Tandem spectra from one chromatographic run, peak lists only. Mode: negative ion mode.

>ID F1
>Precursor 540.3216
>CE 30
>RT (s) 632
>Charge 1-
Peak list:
(479.3253,10)
(478.3286,11)
(61.9883,100)
(60.0172,5)
(59.0138,82)

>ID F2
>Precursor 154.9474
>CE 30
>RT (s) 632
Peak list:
(154.9473,62)
(113.0607,5)
(73.0295,4)
(59.0138,100)

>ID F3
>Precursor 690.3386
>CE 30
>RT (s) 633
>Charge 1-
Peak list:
(629.3433,7)
(628.3441,6)
(539.2931,9)
(538.2933,8)
(301.0255,7)
(300.0269,7)
(299.0266,7)
(283.2642,9)
(61.9883,100)

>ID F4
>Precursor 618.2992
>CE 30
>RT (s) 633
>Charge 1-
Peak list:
(467.2530,6)
(466.2549,6)
(228.9836,8)
(227.9870,7)
(226.9868,10)
(61.9883,100)
(59.0138,5)

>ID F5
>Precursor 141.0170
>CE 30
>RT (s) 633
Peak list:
(59.0138,100)

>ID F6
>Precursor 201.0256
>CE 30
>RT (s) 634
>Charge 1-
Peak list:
(201.0255,18)
(174.9925,7)
(157.0355,8)
(59.0138,100)

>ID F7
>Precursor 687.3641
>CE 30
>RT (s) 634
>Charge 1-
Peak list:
(629.3414,6)
(628.3446,32)
(627.3425,48)
(611.3121,9)
(539.2914,7)
(538.2946,38)
(537.2925,87)
(522.2632,6)
(521.2617,14)
(447.2427,5)
(300.0268,23)
(299.0265,100)
(283.9956,8)
(282.9952,36)
(208.9762,19)
(61.9883,16)

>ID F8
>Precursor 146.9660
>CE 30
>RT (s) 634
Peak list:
(61.9883,100)

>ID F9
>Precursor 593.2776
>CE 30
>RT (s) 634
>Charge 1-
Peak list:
(591.5719,9)
(226.9869,5)
(112.9856,100)
(68.9957,39)
(61.9883,6)
(59.0138,6)

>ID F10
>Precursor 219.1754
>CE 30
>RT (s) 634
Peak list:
(219.1753,80)
(217.0029,20)
(178.9854,5)
(175.9958,10)
(174.9924,40)
(61.9883,25)
(60.0171,11)
(59.0138,100)

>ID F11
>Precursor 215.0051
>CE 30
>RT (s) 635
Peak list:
(174.9924,49)
(154.9474,21)
(59.0138,100)

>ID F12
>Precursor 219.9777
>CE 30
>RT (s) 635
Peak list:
(218.0064,14)
(178.9854,22)
(175.9960,14)
(174.9924,10)
(61.9883,71)
(61.0180,9)
(60.0171,17)
(59.0138,100)

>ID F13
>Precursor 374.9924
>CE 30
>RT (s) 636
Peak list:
(314.8734,14)
(292.8918,6)
(274.8808,9)
(218.0063,8)
(217.0029,100)
(174.9924,18)
(59.0138,32)

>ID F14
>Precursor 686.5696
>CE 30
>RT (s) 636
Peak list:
(628.3442,19)
(627.3425,52)
(611.3106,8)
(538.2946,25)
(537.2926,92)
(521.2611,17)
(301.0061,6)
(300.0271,13)
(299.0263,100)
(283.9951,5)
(282.9952,38)
(208.9762,18)
(61.9883,16)
(59.0138,5)

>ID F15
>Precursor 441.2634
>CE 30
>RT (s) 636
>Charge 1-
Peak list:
(360.9744,17)
(276.9432,20)
(258.9353,14)
(217.0030,100)
(202.9868,40)
(194.9568,18)
(194.9397,18)
(174.9934,14)
(173.9306,13)
(91.9171,34)
(61.9882,63)
(59.0138,82)

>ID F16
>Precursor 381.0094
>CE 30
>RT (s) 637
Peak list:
(283.2643,7)
(218.0063,7)
(217.0029,100)
(174.9923,12)
(61.9883,8)
(59.0138,17)

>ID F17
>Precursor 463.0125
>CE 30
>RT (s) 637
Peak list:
(405.2857,4)
(299.0060,9)
(218.0062,8)
(217.0029,100)
(174.9924,7)
(61.9883,7)
(59.0138,47)

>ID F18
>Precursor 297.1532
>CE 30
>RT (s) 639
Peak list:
(297.1529,20)
(217.0029,100)
(174.9924,22)
(59.0138,42)

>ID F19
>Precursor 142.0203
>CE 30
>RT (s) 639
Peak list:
(59.0138,100)

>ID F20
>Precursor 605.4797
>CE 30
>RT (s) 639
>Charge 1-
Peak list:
(221.1547,5)
(61.9883,5)
(59.0138,100)

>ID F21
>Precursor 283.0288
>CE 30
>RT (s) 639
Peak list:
(281.2486,14)
(217.0029,8)
(203.0213,4)
(202.9874,18)
(202.0272,20)
(201.0255,100)
(174.9921,7)
(157.0355,4)
(59.0138,57)

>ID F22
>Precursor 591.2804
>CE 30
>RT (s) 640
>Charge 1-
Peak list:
(226.9869,6)
(112.9856,100)
(68.9957,38)
(61.9883,12)
(59.0138,6)

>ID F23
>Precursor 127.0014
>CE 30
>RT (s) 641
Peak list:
(124.9913,56)
(98.9560,12)
(96.9601,100)
(83.0502,4)
(79.9573,5)
(59.0138,63)

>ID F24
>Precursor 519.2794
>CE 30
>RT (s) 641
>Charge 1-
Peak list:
(112.9856,100)
(68.9957,36)
(61.9883,5)
(59.0138,6)

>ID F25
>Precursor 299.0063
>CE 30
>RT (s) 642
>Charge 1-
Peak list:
(297.1530,8)
(218.0062,8)
(217.0029,100)
(174.9924,25)
(59.0138,56)

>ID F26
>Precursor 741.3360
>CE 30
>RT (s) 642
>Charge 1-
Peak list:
(615.2686,4)
(377.0035,4)
(112.9856,100)
(68.9957,39)
(61.9883,8)

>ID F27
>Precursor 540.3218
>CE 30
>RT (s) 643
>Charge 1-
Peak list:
(479.3263,12)
(478.3274,12)
(217.0030,6)
(61.9883,100)
(60.0171,6)
(59.0138,84)

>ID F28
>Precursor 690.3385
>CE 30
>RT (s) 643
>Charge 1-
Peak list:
(629.3433,7)
(628.3438,6)
(539.2925,8)
(538.2943,9)
(301.0247,8)
(300.0265,8)
(299.0265,7)
(283.2643,9)
(61.9883,100)

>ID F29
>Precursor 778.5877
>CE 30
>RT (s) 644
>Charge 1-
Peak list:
(718.5918,4)
(717.5919,10)
(716.5944,10)
(389.2534,10)
(61.9883,100)
(59.0138,35)

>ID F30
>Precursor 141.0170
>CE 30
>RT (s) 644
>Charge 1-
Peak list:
(59.0138,100)

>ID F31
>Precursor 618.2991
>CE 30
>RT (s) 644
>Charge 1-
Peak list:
(467.2532,5)
(466.2546,7)
(228.9837,7)
(227.9870,7)
(226.9868,10)
(61.9883,100)
(59.0138,6)

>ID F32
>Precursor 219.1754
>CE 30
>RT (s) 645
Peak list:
(219.1752,74)
(217.0030,21)
(178.9853,6)
(175.9958,11)
(174.9924,37)
(61.9883,29)
(60.0171,12)
(59.0138,100)

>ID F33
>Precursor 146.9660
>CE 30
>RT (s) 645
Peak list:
(61.9883,100)

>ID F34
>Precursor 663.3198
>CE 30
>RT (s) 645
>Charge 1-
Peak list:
(661.6144,5)
(628.3430,5)
(627.3405,7)
(581.2303,6)
(537.2919,11)
(316.9288,8)
(299.0263,8)
(274.8814,5)
(256.2364,20)
(255.2605,4)
(255.2329,100)
(255.1971,11)
(217.0029,4)
(185.1546,6)
(141.0168,9)
(116.9724,6)
(112.9858,5)
(97.0661,4)
(94.9250,4)
(92.9278,10)
(82.9539,4)
(61.9883,82)
(59.0138,36)

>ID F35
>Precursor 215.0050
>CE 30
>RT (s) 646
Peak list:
(174.9924,54)
(154.9473,25)
(59.0138,100)

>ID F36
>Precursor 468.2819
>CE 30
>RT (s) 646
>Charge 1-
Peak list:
(407.2870,7)
(406.2885,7)
(61.9883,100)
(59.0138,59)

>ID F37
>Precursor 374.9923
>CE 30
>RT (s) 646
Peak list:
(314.8735,11)
(292.8918,5)
(274.8810,8)
(226.9869,4)
(218.0063,8)
(217.0028,100)
(174.9924,18)
(59.0138,33)

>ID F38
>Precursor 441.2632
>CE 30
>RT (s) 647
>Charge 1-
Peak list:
(360.9771,15)
(297.9543,13)
(283.2680,11)
(279.0388,16)
(276.9432,33)
(275.7669,10)
(275.2162,9)
(258.9318,16)
(237.0279,13)
(217.0035,75)
(202.9877,45)
(194.9562,29)
(194.9399,23)
(134.0842,9)
(124.9906,12)
(91.9194,22)
(91.9140,20)
(72.9283,8)
(61.9883,69)
(59.0138,100)

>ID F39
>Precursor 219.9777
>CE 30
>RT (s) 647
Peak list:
(218.0065,13)
(178.9853,22)
(176.9971,5)
(175.9957,14)
(174.9923,10)
(61.9883,71)
(61.0181,8)
(60.0172,15)
(59.0138,100)

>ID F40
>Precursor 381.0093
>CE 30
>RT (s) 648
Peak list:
(283.2643,8)
(218.0063,7)
(217.0029,100)
(174.9924,12)
(61.9883,9)
(59.0138,15)

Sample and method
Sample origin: Homo sapiens
Instrument: Thermo Q Exactive Orbitrap
This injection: clinical group: healthy control; treatment: placebo; material: blood serum; chromatography: Reversed phase; ACQUITY UPLC BEH C18 (50 x 2.1 mm, 1.7 µm); sample source: Blood serum
Study: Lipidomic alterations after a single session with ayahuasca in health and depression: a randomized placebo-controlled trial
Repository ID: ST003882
